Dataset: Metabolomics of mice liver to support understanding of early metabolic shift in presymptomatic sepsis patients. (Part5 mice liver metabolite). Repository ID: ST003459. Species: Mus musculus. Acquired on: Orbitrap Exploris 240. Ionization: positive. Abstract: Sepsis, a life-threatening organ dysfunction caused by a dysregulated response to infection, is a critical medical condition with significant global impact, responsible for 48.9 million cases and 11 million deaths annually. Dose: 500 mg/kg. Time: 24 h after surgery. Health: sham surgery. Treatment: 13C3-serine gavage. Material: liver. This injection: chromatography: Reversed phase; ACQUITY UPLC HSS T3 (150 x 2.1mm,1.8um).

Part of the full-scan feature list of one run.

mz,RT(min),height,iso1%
146.118,6.14,2.5e6,-
263.142,6.14,2.2e6,-
86.096,6.14,1.5e6,-
188.071,6.15,5.7e6,18
159.065,6.15,3.4e6,10
205.097,6.15,3.1e6,13
690.637,6.15,1.4e6,-
545.818,6.15,1.3e6,56
316.212,6.16,9.6e6,18
231.170,6.16,8.0e6,12
387.272,6.16,2.5e6,19
229.155,6.16,1.7e6,14
295.165,6.16,1.6e6,15
708.077,6.17,2.7e6,130
531.560,6.17,1.6e6,-
531.309,6.17,1.4e6,80
516.814,6.18,2.0e6,61
117.055,6.18,1.3e6,-
237.123,6.19,4.1e6,14
267.134,6.19,3.5e6,15
382.227,6.19,1.7e6,35
146.118,6.20,8.8e6,8
155.154,6.20,6.1e6,10
86.096,6.20,3.8e6,5
300.200,6.22,3.7e6,10
283.175,6.22,2.7e6,13
509.793,6.23,1.5e6,55
535.064,6.23,1.2e6,34
657.976,6.25,1.7e6,-
658.176,6.25,1.6e6,-
523.822,6.25,1.3e6,60
263.142,6.25,1.2e6,-
217.155,6.26,2.2e6,11
246.170,6.28,1.7e6,12
575.658,6.29,1.8e6,82
304.187,6.29,1.3e6,-
690.789,6.30,5.7e6,3
690.589,6.30,5.5e6,7
863.234,6.30,3.8e6,6
690.990,6.30,3.6e6,-
862.984,6.30,3.4e6,81
690.388,6.30,2.9e6,36
575.826,6.30,2.1e6,-
691.190,6.30,2.0e6,-
862.733,6.30,1.9e6,72
231.170,6.32,2.2e7,12
253.152,6.32,2.2e6,-
302.207,6.32,1.4e6,16
217.155,6.33,2.1e6,-
601.854,6.33,1.7e6,68
267.134,6.33,1.5e6,17
237.123,6.34,4.2e6,12
130.159,6.35,2.1e6,8
456.743,6.36,6.7e6,49
344.228,6.36,3.4e6,16
114.091,6.36,2.4e6,7
265.155,6.37,1.7e6,14
180.102,6.40,6.5e6,10
120.081,6.40,2.2e6,-
295.165,6.45,2.1e6,16
234.134,6.46,4.9e7,11
256.116,6.46,1.3e7,11
104.071,6.46,4.8e6,-
489.242,6.46,1.4e6,-
388.254,6.48,5.5e6,20
245.186,6.48,3.8e6,14
263.142,6.50,5.1e6,12
762.415,6.50,2.8e6,87
227.175,6.50,2.6e6,12
265.155,6.53,1.2e7,15
491.250,6.54,1.4e6,27
522.289,6.56,4.1e6,87
782.931,6.56,1.6e6,84
432.281,6.57,2.5e6,21
304.166,6.57,1.9e6,-
251.139,6.57,1.5e6,15
231.170,6.57,1.4e6,-
329.150,6.58,1.3e6,-
245.186,6.59,1.6e7,12
797.000,6.59,1.8e6,-
267.168,6.59,1.8e6,-
797.201,6.59,1.7e6,12
796.799,6.59,1.5e6,28
797.401,6.59,1.5e6,-
846.467,6.59,1.3e6,88
472.325,6.59,1.2e6,23
747.729,6.62,2.6e6,120
561.299,6.63,5.6e6,37
561.049,6.63,4.9e6,85
233.150,6.63,1.5e6,-
401.287,6.63,1.4e6,-
578.358,6.65,1.5e6,95
328.223,6.65,1.5e6,-
675.387,6.65,1.2e6,105
483.761,6.66,4.8e6,50
853.475,6.66,2.4e6,88
476.307,6.66,2.1e6,24
316.223,6.66,2.0e6,15
599.980,6.66,2.0e6,88
238.099,6.67,2.5e7,14
